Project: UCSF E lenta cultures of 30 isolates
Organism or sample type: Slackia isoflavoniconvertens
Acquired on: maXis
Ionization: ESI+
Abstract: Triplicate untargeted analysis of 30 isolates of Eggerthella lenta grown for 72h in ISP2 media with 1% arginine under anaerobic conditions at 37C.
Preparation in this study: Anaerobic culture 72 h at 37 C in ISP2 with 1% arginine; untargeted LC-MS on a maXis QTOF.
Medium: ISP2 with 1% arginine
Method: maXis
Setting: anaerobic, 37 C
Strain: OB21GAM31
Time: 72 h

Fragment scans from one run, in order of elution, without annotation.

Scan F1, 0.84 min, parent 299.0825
{84.044 <4>; 84.081 <13>; 86.095 <8>; 97.028 <10>; 110.070 <12>; 119.033 <6>; 129.103 <12>; 136.062 <100>; 137.061 <5>; 152.059 <7>; 166.072 <19>}

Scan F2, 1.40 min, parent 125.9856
{79.029 <5>; 80.047 <8>; 84.959 <100>; 107.061 <9>; 109.028 <7>; 109.065 <9>; 110.971 <6>}

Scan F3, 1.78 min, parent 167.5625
{84.958 <100>; 90.906 <13>; 97.064 <16>; 98.096 <14>; 98.980 <25>; 109.065 <17>; 119.016 <11>; 134.999 <11>; 141.091 <11>; 143.996 <13>; 146.975 <12>; 147.049 <27>; 149.109 <20>; 150.088 <10>; 151.025 <16>; 156.053 <37>; 158.996 <21>; 165.057 <11>}

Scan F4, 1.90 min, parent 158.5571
{78.997 <6>; 84.958 <5>; 98.975 <100>; 99.933 <5>; 99.978 <15>; 101.062 <6>; 106.986 <9>; 107.998 <7>; 110.975 <7>; 112.990 <6>; 116.981 <12>; 123.032 <9>; 124.078 <7>; 130.071 <7>; 133.083 <5>; 141.956 <8>; 147.048 <8>; 156.054 <53>}

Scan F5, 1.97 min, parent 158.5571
{84.962 <9>; 89.928 <7>; 96.961 <8>; 98.975 <100>; 102.966 <8>; 111.079 <10>; 112.989 <9>; 116.054 <12>; 116.983 <14>; 129.991 <8>; 130.063 <7>; 137.021 <8>; 141.960 <16>; 145.937 <8>; 147.045 <13>; 152.981 <7>; 156.037 <9>; 156.060 <16>}

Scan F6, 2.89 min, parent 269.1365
{79.055 <4>; 84.078 <4>; 86.097 <6>; 109.072 <4>; 120.079 <5>; 130.062 <9>; 135.092 <9>; 136.064 <9>; 144.077 <6>; 146.013 <4>; 179.158 <6>; 191.155 <13>; 221.158 <5>; 225.069 <5>; 234.119 <5>; 253.091 <6>; 256.126 <11>; 269.136 <100>}

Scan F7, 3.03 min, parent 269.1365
{95.052 <6>; 109.063 <11>; 116.079 <11>; 129.102 <7>; 131.072 <6>; 136.058 <19>; 136.081 <8>; 137.056 <6>; 147.089 <9>; 151.095 <6>; 153.142 <7>; 193.078 <6>; 199.085 <7>; 205.032 <8>; 205.153 <10>; 241.057 <8>; 251.045 <9>; 269.139 <100>}

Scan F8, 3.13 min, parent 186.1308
{83.048 <16>; 88.076 <14>; 97.048 <12>; 98.974 <19>; 99.060 <27>; 110.036 <14>; 110.983 <13>; 113.963 <12>; 117.018 <14>; 127.097 <48>; 127.150 <16>; 144.087 <18>; 145.104 <100>; 148.961 <12>; 152.065 <15>; 161.973 <13>; 163.117 <70>; 181.128 <15>}

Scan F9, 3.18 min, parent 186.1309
{75.025 <13>; 76.023 <6>; 97.050 <6>; 99.062 <13>; 100.059 <5>; 109.067 <8>; 109.108 <5>; 113.028 <5>; 121.073 <5>; 127.093 <17>; 134.962 <6>; 143.997 <6>; 145.106 <48>; 156.077 <5>; 163.003 <5>; 163.115 <100>; 181.125 <20>; 186.128 <16>}

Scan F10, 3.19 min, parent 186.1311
{75.028 <17>; 79.020 <7>; 110.075 <8>; 119.975 <7>; 121.067 <8>; 124.042 <7>; 127.094 <42>; 145.104 <61>; 145.923 <9>; 161.077 <11>; 163.115 <100>; 164.114 <16>; 165.136 <8>; 167.064 <9>; 169.083 <9>; 169.120 <11>; 181.126 <12>; 186.131 <11>}

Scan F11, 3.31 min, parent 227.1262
{109.070 <6>; 111.045 <6>; 112.970 <8>; 116.945 <7>; 123.078 <6>; 123.117 <6>; 127.037 <6>; 138.143 <6>; 145.068 <7>; 157.071 <7>; 158.084 <16>; 167.110 <9>; 169.092 <6>; 174.086 <8>; 179.003 <9>; 186.043 <6>; 194.066 <9>; 227.125 <100>}

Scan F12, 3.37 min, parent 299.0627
{96.043 <12>; 105.069 <30>; 121.103 <20>; 133.076 <13>; 188.068 <25>; 204.110 <11>; 210.990 <11>; 222.013 <11>; 225.045 <11>; 237.110 <12>; 248.980 <15>; 265.019 <23>; 266.021 <12>; 266.995 <19>; 281.073 <15>; 285.029 <14>; 297.129 <11>; 299.063 <100>}

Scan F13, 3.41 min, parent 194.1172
{79.053 <9>; 82.980 <11>; 94.062 <8>; 111.046 <9>; 120.047 <9>; 135.079 <8>; 137.057 <7>; 144.077 <10>; 147.124 <8>; 151.116 <11>; 156.065 <12>; 175.042 <8>; 175.085 <8>; 176.094 <8>; 177.126 <14>; 185.097 <8>; 188.953 <9>; 194.116 <100>}

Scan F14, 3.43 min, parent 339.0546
{81.072 <3>; 123.080 <4>; 124.026 <3>; 141.057 <3>; 148.066 <3>; 152.042 <3>; 167.072 <4>; 169.074 <6>; 190.073 <3>; 199.058 <4>; 215.137 <3>; 223.098 <3>; 277.139 <3>; 320.148 <3>; 337.085 <3>; 337.151 <5>; 337.200 <3>; 339.056 <100>}

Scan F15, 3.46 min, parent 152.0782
{104.016 <86>; 105.000 <64>; 107.096 <59>; 108.041 <82>; 108.079 <64>; 109.095 <61>; 111.033 <57>; 113.963 <88>; 117.041 <79>; 120.059 <100>; 123.090 <64>; 125.026 <79>; 129.065 <66>; 132.040 <100>; 135.032 <66>; 135.114 <64>; 140.032 <79>; 145.991 <88>}

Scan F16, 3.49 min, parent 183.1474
{75.026 <19>; 76.026 <10>; 95.084 <24>; 97.967 <14>; 113.966 <10>; 114.950 <12>; 118.938 <10>; 135.009 <14>; 141.013 <14>; 150.019 <46>; 151.016 <10>; 156.137 <15>; 158.023 <16>; 159.024 <100>; 159.963 <12>; 160.023 <17>; 168.030 <79>; 183.148 <10>}

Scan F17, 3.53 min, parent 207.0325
{118.997 <9>; 133.013 <8>; 151.025 <6>; 162.969 <5>; 164.984 <6>; 178.964 <4>; 180.981 <4>; 189.023 <6>; 191.001 <82>; 192.003 <14>; 192.996 <4>; 196.976 <6>; 207.033 <100>}

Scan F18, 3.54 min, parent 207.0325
{115.004 <3>; 118.998 <8>; 133.014 <7>; 151.025 <9>; 160.955 <5>; 162.970 <9>; 164.985 <8>; 178.963 <5>; 180.981 <6>; 189.021 <4>; 191.001 <74>; 192.003 <13>; 192.999 <9>; 196.975 <6>; 207.033 <100>}

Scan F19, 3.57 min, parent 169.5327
{75.023 <4>; 81.072 <4>; 88.950 <4>; 95.059 <5>; 109.065 <7>; 114.952 <7>; 123.080 <6>; 130.984 <5>; 140.014 <4>; 142.034 <4>; 149.017 <18>; 157.052 <5>; 158.025 <100>; 159.027 <7>; 167.028 <29>; 168.019 <6>}

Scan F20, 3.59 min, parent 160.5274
{75.024 <20>; 93.035 <5>; 110.979 <5>; 114.952 <14>; 119.084 <6>; 130.985 <7>; 132.972 <5>; 133.019 <8>; 134.021 <7>; 140.013 <17>; 149.016 <16>; 150.014 <8>; 150.981 <5>; 151.024 <4>; 158.024 <100>}

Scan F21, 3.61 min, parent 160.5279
{75.011 <4>; 75.026 <19>; 110.973 <4>; 114.950 <15>; 120.070 <6>; 128.975 <6>; 131.980 <5>; 132.970 <6>; 133.018 <11>; 134.011 <6>; 141.012 <6>; 148.992 <8>; 149.020 <18>; 150.008 <10>; 151.025 <9>; 156.970 <9>; 158.025 <100>; 159.022 <16>}

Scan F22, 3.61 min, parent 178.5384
{75.024 <30>; 114.954 <49>; 119.897 <13>; 123.047 <14>; 128.965 <13>; 132.958 <13>; 139.007 <13>; 140.012 <41>; 141.002 <12>; 157.015 <11>; 158.029 <100>; 160.076 <16>; 161.129 <14>; 162.094 <11>; 162.972 <11>; 167.029 <76>; 167.057 <13>; 169.002 <15>}

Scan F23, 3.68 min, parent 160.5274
{75.027 <7>; 93.036 <13>; 110.975 <12>; 113.963 <10>; 114.951 <6>; 115.956 <6>; 131.972 <6>; 133.020 <12>; 134.101 <6>; 144.055 <9>; 144.072 <4>; 149.017 <7>; 149.049 <5>; 150.008 <6>; 151.026 <4>; 158.024 <100>; 159.026 <7>}

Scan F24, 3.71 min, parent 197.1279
{82.982 <15>; 83.017 <11>; 107.044 <16>; 108.088 <18>; 113.069 <12>; 121.100 <17>; 139.078 <20>; 141.130 <15>; 154.967 <11>; 160.028 <16>; 171.981 <13>; 172.975 <12>; 179.105 <11>; 184.071 <12>; 184.123 <14>; 192.973 <19>; 195.151 <21>; 197.128 <100>}

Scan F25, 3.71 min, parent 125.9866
{79.052 <8>; 81.069 <8>; 82.066 <10>; 84.078 <5>; 84.959 <100>; 97.063 <6>; 97.993 <8>; 102.988 <8>; 107.062 <7>}

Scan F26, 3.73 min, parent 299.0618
{178.964 <21>; 192.981 <13>; 196.980 <8>; 198.969 <7>; 210.988 <8>; 214.986 <8>; 225.005 <6>; 240.953 <6>; 248.988 <6>; 250.967 <25>; 251.966 <6>; 266.998 <43>; 268.980 <32>; 269.981 <12>; 270.978 <14>; 285.011 <100>; 286.009 <16>; 287.008 <7>}

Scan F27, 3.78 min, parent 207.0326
{80.007 <15>; 103.018 <11>; 125.986 <14>; 142.051 <13>; 146.055 <13>; 146.995 <10>; 158.971 <17>; 163.971 <24>; 169.026 <12>; 176.987 <17>; 189.023 <14>; 189.994 <10>; 191.000 <97>; 192.005 <24>; 192.998 <18>; 194.115 <11>; 194.996 <13>; 207.034 <100>}

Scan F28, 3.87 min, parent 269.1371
{83.011 <9>; 98.976 <9>; 120.080 <12>; 121.105 <11>; 125.033 <9>; 136.063 <14>; 144.041 <9>; 148.082 <9>; 149.069 <10>; 173.131 <9>; 192.187 <8>; 210.136 <11>; 222.003 <10>; 223.040 <9>; 228.039 <11>; 234.063 <10>; 251.153 <10>; 269.138 <100>}

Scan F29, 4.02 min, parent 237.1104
{101.060 <40>; 112.992 <89>; 123.083 <45>; 127.074 <43>; 129.021 <36>; 130.900 <43>; 153.068 <74>; 161.065 <52>; 163.002 <36>; 165.089 <52>; 172.096 <76>; 181.062 <50>; 185.059 <53>; 193.160 <38>; 194.960 <43>; 208.067 <41>; 218.992 <38>; 237.110 <100>}

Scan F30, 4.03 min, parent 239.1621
{81.067 <12>; 84.086 <14>; 106.034 <25>; 110.029 <22>; 123.041 <13>; 139.074 <12>; 141.017 <12>; 151.109 <12>; 159.120 <12>; 163.109 <12>; 188.060 <16>; 217.095 <14>; 219.097 <11>; 220.100 <12>; 221.053 <11>; 223.062 <20>; 225.041 <26>; 239.164 <100>}

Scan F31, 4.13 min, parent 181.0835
{105.035 <43>; 110.030 <14>; 123.040 <50>; 123.082 <41>; 124.046 <14>; 140.022 <13>; 157.068 <18>; 157.973 <19>; 158.023 <100>; 158.139 <13>; 159.018 <14>; 159.972 <21>; 167.031 <66>; 168.033 <18>; 168.980 <14>; 171.014 <13>; 176.032 <14>; 181.082 <42>}

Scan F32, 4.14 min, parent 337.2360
{84.081 <10>; 85.064 <8>; 109.040 <8>; 116.997 <9>; 123.080 <10>; 153.052 <9>; 155.072 <11>; 163.933 <10>; 216.119 <14>; 248.136 <9>; 262.164 <9>; 275.126 <13>; 278.176 <9>; 281.871 <9>; 294.991 <10>; 313.999 <9>; 335.219 <19>; 337.235 <100>}

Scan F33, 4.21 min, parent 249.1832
{95.083 <3>; 97.064 <5>; 111.041 <6>; 125.063 <4>; 137.098 <4>; 140.010 <4>; 163.027 <4>; 164.093 <4>; 176.044 <5>; 178.010 <4>; 191.067 <7>; 193.021 <5>; 204.978 <5>; 206.121 <4>; 211.121 <4>; 230.121 <4>; 245.109 <5>; 249.185 <100>}

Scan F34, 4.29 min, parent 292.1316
{79.055 <13>; 115.076 <11>; 123.079 <19>; 128.040 <11>; 128.060 <16>; 131.046 <23>; 144.080 <31>; 145.099 <13>; 154.063 <19>; 155.071 <13>; 155.109 <13>; 190.050 <12>; 205.087 <19>; 237.045 <11>; 246.129 <27>; 249.118 <18>; 283.860 <12>; 292.132 <100>}

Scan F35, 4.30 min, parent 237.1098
{113.064 <48>; 120.080 <40>; 121.057 <44>; 123.041 <65>; 136.923 <42>; 138.044 <45>; 161.068 <72>; 179.037 <40>; 180.043 <59>; 181.032 <43>; 181.086 <37>; 187.102 <36>; 192.037 <49>; 219.168 <57>; 221.092 <53>; 223.073 <43>; 224.027 <64>; 237.110 <100>}

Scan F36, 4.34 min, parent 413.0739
{83.053 <5>; 91.050 <6>; 109.065 <6>; 113.071 <5>; 119.088 <9>; 121.061 <6>; 123.081 <7>; 125.096 <6>; 133.063 <7>; 153.023 <6>; 157.102 <8>; 166.060 <6>; 207.084 <6>; 225.080 <9>; 267.826 <6>; 411.099 <9>; 411.195 <7>; 413.074 <100>}

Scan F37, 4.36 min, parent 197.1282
{91.053 <21>; 99.045 <16>; 113.068 <10>; 122.104 <12>; 124.008 <11>; 137.051 <13>; 142.000 <18>; 154.130 <16>; 154.968 <17>; 156.970 <11>; 159.046 <13>; 169.133 <26>; 170.083 <9>; 179.103 <13>; 181.084 <7>; 181.124 <9>; 197.127 <100>}

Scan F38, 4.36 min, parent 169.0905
{81.070 <63>; 85.969 <57>; 97.063 <39>; 97.989 <43>; 109.066 <39>; 116.033 <63>; 116.989 <44>; 123.078 <35>; 126.992 <100>; 130.019 <46>; 134.062 <35>; 139.074 <28>; 145.049 <94>; 146.994 <44>; 151.074 <47>; 154.034 <71>}

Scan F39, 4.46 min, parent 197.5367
{75.026 <32>; 114.952 <11>; 130.983 <4>; 132.965 <10>; 133.013 <5>; 151.023 <7>; 169.033 <5>; 177.023 <7>; 186.029 <69>; 187.027 <14>; 188.026 <4>; 188.972 <8>; 192.998 <4>; 195.034 <100>; 196.031 <21>}

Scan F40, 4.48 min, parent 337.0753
{187.028 <3>; 188.971 <3>; 191.001 <3>; 195.034 <4>; 196.034 <3>; 207.032 <4>; 209.018 <3>; 223.065 <3>; 225.046 <7>; 248.989 <5>; 265.018 <5>; 266.999 <4>; 281.053 <9>; 283.034 <5>; 299.062 <19>; 300.065 <6>; 301.059 <4>; 337.076 <100>}

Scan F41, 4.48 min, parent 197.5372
{75.025 <32>; 114.952 <12>; 130.984 <8>; 132.965 <6>; 133.015 <10>; 148.995 <7>; 149.043 <5>; 151.025 <7>; 177.024 <11>; 186.030 <100>; 187.027 <13>; 188.970 <8>; 191.001 <7>; 194.991 <4>; 195.034 <79>; 196.033 <16>}

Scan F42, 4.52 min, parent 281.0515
{179.003 <12>; 190.999 <26>; 192.980 <8>; 203.002 <9>; 205.016 <30>; 207.032 <24>; 209.011 <14>; 225.041 <14>; 227.024 <11>; 248.989 <61>; 249.992 <14>; 250.991 <6>; 265.023 <42>; 266.020 <10>; 266.999 <67>; 267.996 <9>; 269.001 <14>; 281.051 <100>}

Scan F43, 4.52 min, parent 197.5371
{75.026 <24>; 114.952 <13>; 130.986 <12>; 132.964 <6>; 133.015 <5>; 148.994 <9>; 149.041 <6>; 151.022 <8>; 167.007 <6>; 177.027 <8>; 186.029 <100>; 186.092 <7>; 187.028 <33>; 188.024 <4>; 195.034 <99>; 196.030 <26>}

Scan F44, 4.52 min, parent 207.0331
{75.024 <6>; 115.003 <8>; 118.996 <21>; 133.014 <8>; 151.025 <9>; 162.970 <6>; 169.038 <6>; 175.983 <7>; 178.965 <7>; 180.980 <6>; 186.030 <12>; 187.028 <7>; 191.000 <88>; 192.004 <9>; 192.999 <8>; 194.013 <7>; 196.975 <6>; 207.033 <100>}

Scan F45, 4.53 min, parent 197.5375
{75.027 <8>; 114.953 <8>; 186.029 <86>; 187.029 <11>; 195.034 <100>; 196.031 <18>}

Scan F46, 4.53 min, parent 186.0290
{75.025 <42>; 85.063 <14>; 115.951 <10>; 125.039 <23>; 127.077 <15>; 130.983 <13>; 131.084 <15>; 142.847 <18>; 143.960 <11>; 150.973 <27>; 159.011 <14>; 167.002 <11>; 167.145 <12>; 167.962 <14>; 169.034 <12>; 176.986 <24>; 177.078 <21>; 186.027 <100>}

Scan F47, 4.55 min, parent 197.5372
{75.025 <12>; 114.953 <7>; 130.983 <10>; 177.025 <13>; 186.029 <89>; 187.026 <20>; 188.970 <7>; 195.035 <100>; 196.031 <17>}

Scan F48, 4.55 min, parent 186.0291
{75.026 <31>; 93.034 <8>; 98.060 <11>; 113.960 <12>; 130.988 <10>; 133.019 <13>; 134.927 <10>; 143.996 <16>; 148.997 <12>; 151.026 <13>; 153.073 <10>; 163.005 <11>; 164.952 <13>; 167.074 <16>; 172.994 <9>; 174.956 <10>; 177.027 <12>; 186.031 <100>}

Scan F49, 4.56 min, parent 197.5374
{75.028 <7>; 114.951 <6>; 130.983 <6>; 132.963 <4>; 133.013 <6>; 137.098 <5>; 148.993 <7>; 177.023 <6>; 186.029 <100>; 186.192 <6>; 187.030 <16>; 195.033 <98>; 196.033 <20>}

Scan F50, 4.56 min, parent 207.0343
{91.014 <6>; 103.041 <7>; 119.002 <9>; 127.085 <8>; 133.014 <10>; 143.985 <9>; 151.025 <7>; 162.965 <15>; 164.990 <7>; 174.955 <7>; 176.983 <10>; 178.963 <10>; 191.002 <59>; 191.995 <11>; 193.003 <16>; 194.017 <10>; 194.972 <10>; 207.035 <100>}

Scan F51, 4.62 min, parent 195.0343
{87.063 <72>; 93.038 <58>; 93.063 <61>; 94.078 <60>; 107.048 <79>; 111.061 <88>; 113.059 <54>; 132.963 <70>; 133.008 <74>; 135.039 <65>; 139.008 <72>; 140.053 <77>; 145.053 <56>; 151.021 <75>; 151.149 <61>; 169.132 <100>; 186.033 <89>; 192.001 <60>}

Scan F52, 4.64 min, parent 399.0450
{114.955 <15>; 137.055 <16>; 145.053 <11>; 148.997 <14>; 149.995 <13>; 188.974 <41>; 205.001 <39>; 206.984 <49>; 221.109 <14>; 223.016 <13>; 224.006 <12>; 225.005 <18>; 241.028 <22>; 242.029 <11>; 353.034 <36>; 371.053 <100>; 389.077 <14>; 397.210 <11>}

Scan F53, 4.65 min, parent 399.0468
{114.953 <10>; 123.039 <14>; 132.964 <9>; 147.020 <7>; 188.958 <7>; 188.976 <8>; 205.005 <12>; 206.983 <9>; 209.078 <8>; 223.035 <11>; 224.992 <23>; 242.055 <9>; 243.005 <15>; 281.008 <12>; 371.053 <100>; 371.128 <10>; 372.055 <27>; 389.064 <8>}

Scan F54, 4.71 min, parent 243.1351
{83.043 <6>; 111.017 <6>; 123.078 <5>; 125.057 <10>; 127.006 <5>; 138.038 <6>; 143.074 <7>; 165.094 <5>; 169.087 <5>; 177.111 <6>; 178.128 <5>; 179.976 <5>; 188.075 <5>; 213.095 <7>; 230.998 <6>; 231.067 <5>; 232.018 <6>; 243.136 <100>}

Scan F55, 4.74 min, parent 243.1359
{82.064 <5>; 85.100 <5>; 117.071 <6>; 126.037 <5>; 131.088 <8>; 139.002 <5>; 152.159 <5>; 160.928 <6>; 171.077 <8>; 172.120 <6>; 177.939 <7>; 179.001 <5>; 189.088 <5>; 195.032 <6>; 224.063 <8>; 226.045 <6>; 228.077 <5>; 243.135 <100>}

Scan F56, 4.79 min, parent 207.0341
{84.963 <25>; 116.030 <32>; 125.987 <33>; 133.014 <43>; 139.001 <28>; 143.996 <36>; 160.950 <23>; 163.124 <30>; 167.109 <33>; 178.961 <38>; 186.108 <36>; 189.026 <31>; 189.095 <39>; 191.003 <100>; 191.969 <35>; 192.005 <48>; 192.984 <39>; 207.037 <39>}

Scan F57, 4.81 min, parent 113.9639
{79.053 <17>; 88.007 <22>; 90.946 <9>; 91.001 <5>; 113.965 <100>}

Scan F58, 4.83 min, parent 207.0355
{75.046 <23>; 84.957 <29>; 138.056 <30>; 139.007 <37>; 143.139 <26>; 150.982 <23>; 176.014 <46>; 178.107 <25>; 184.080 <28>; 186.042 <38>; 187.032 <23>; 190.997 <100>; 191.064 <29>; 193.002 <23>; 194.012 <27>; 195.002 <24>; 196.976 <27>; 203.040 <24>}

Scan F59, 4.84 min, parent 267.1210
{83.084 <27>; 94.017 <30>; 98.988 <64>; 99.988 <33>; 113.063 <33>; 127.074 <26>; 136.060 <33>; 149.094 <40>; 155.106 <27>; 161.082 <85>; 175.995 <30>; 195.031 <32>; 208.077 <30>; 210.060 <100>; 211.009 <48>; 227.039 <52>; 251.097 <27>; 267.125 <67>}

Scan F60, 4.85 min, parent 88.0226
{86.005 <100>}

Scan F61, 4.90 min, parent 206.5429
{84.961 <42>; 95.081 <30>; 145.050 <30>; 150.934 <24>; 156.043 <24>; 161.064 <36>; 163.114 <26>; 173.080 <30>; 183.061 <33>; 187.029 <26>; 188.075 <30>; 188.972 <26>; 191.001 <100>; 193.000 <25>; 194.989 <25>; 195.012 <24>; 196.036 <38>; 196.975 <26>}

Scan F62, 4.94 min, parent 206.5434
{84.959 <37>; 91.052 <28>; 110.070 <28>; 120.996 <27>; 125.989 <27>; 143.980 <33>; 153.018 <47>; 163.007 <41>; 166.863 <21>; 178.961 <42>; 181.036 <29>; 189.030 <19>; 191.001 <100>; 193.014 <43>; 195.033 <41>; 196.035 <33>; 196.970 <33>; 203.018 <41>}

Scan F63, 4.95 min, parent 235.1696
{81.069 <10>; 85.027 <8>; 97.061 <10>; 98.977 <9>; 125.079 <10>; 130.076 <7>; 139.082 <8>; 146.063 <8>; 169.947 <8>; 176.976 <12>; 177.089 <8>; 179.049 <10>; 179.103 <9>; 209.123 <10>; 218.200 <10>; 235.167 <100>}

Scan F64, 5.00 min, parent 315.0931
{191.001 <44>; 192.000 <8>; 207.033 <59>; 208.033 <7>; 209.010 <25>; 210.012 <9>; 223.064 <70>; 224.063 <10>; 225.043 <100>; 226.046 <9>; 227.027 <11>; 248.988 <5>; 265.019 <7>; 281.054 <12>; 299.061 <20>}

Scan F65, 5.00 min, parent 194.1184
{82.943 <7>; 83.061 <14>; 85.065 <17>; 93.064 <12>; 123.047 <11>; 133.025 <18>; 134.044 <21>; 135.041 <11>; 135.092 <12>; 138.062 <14>; 147.126 <10>; 149.107 <12>; 150.102 <13>; 175.074 <10>; 177.124 <13>; 192.045 <12>; 194.116 <100>}

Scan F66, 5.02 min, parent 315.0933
{191.000 <33>; 191.998 <6>; 207.032 <47>; 208.034 <10>; 209.010 <25>; 223.065 <100>; 224.064 <18>; 225.044 <80>; 226.046 <8>; 227.021 <9>; 227.040 <6>; 248.985 <5>; 265.020 <8>; 281.052 <10>; 283.034 <10>; 299.060 <18>; 300.059 <13>; 301.061 <6>}

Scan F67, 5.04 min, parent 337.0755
{75.025 <12>; 84.961 <14>; 95.008 <10>; 123.117 <11>; 151.030 <14>; 187.081 <14>; 205.037 <11>; 206.934 <13>; 207.135 <11>; 227.130 <11>; 239.060 <10>; 260.102 <15>; 291.098 <12>; 315.126 <12>; 320.981 <13>; 335.180 <14>; 335.221 <12>; 337.076 <100>}

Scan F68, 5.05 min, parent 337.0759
{88.038 <10>; 95.088 <12>; 105.069 <8>; 115.077 <8>; 125.063 <8>; 153.015 <10>; 183.077 <9>; 205.017 <7>; 240.129 <7>; 253.076 <8>; 254.999 <10>; 265.123 <9>; 275.232 <9>; 281.052 <7>; 299.062 <14>; 335.189 <16>; 335.222 <7>; 337.077 <100>}

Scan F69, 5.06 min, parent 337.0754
{107.092 <6>; 116.982 <6>; 139.009 <7>; 145.016 <7>; 146.016 <7>; 166.056 <6>; 173.053 <7>; 193.083 <8>; 250.182 <7>; 291.008 <8>; 298.078 <8>; 299.066 <9>; 313.116 <9>; 328.044 <11>; 331.116 <8>; 335.147 <9>; 335.217 <11>; 337.076 <100>}

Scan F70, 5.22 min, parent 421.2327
{81.076 <12>; 123.042 <26>; 135.083 <13>; 146.980 <15>; 173.045 <14>; 173.136 <14>; 179.108 <19>; 197.077 <14>; 221.120 <16>; 223.063 <15>; 228.980 <14>; 231.138 <17>; 253.145 <15>; 284.051 <13>; 295.081 <16>; 361.264 <13>; 419.182 <86>; 421.238 <100>}

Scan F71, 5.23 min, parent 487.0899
{123.079 <13>; 150.066 <10>; 165.125 <8>; 177.090 <7>; 212.061 <10>; 223.075 <7>; 224.839 <7>; 263.122 <8>; 265.100 <8>; 265.183 <8>; 383.176 <8>; 419.178 <9>; 451.125 <9>; 471.305 <7>; 485.243 <11>; 485.282 <8>; 485.308 <9>; 487.096 <100>}

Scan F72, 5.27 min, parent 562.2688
{139.009 <4>; 164.129 <4>; 283.263 <100>; 284.271 <12>; 482.315 <17>}

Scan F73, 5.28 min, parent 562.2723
{85.098 <6>; 97.064 <6>; 113.059 <5>; 123.039 <4>; 132.960 <5>; 139.007 <8>; 154.094 <4>; 155.077 <4>; 244.087 <5>; 255.119 <5>; 283.218 <5>; 283.263 <100>; 284.266 <23>; 324.040 <5>; 482.323 <12>; 483.313 <10>; 559.127 <8>; 562.269 <9>}

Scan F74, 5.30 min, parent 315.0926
{123.081 <6>; 191.002 <25>; 207.033 <47>; 209.015 <11>; 223.028 <8>; 223.064 <100>; 224.064 <20>; 225.043 <87>; 226.043 <15>; 227.037 <17>; 265.018 <5>; 267.000 <8>; 281.052 <15>; 283.034 <6>; 299.059 <30>; 300.060 <6>; 301.065 <7>; 313.181 <6>}
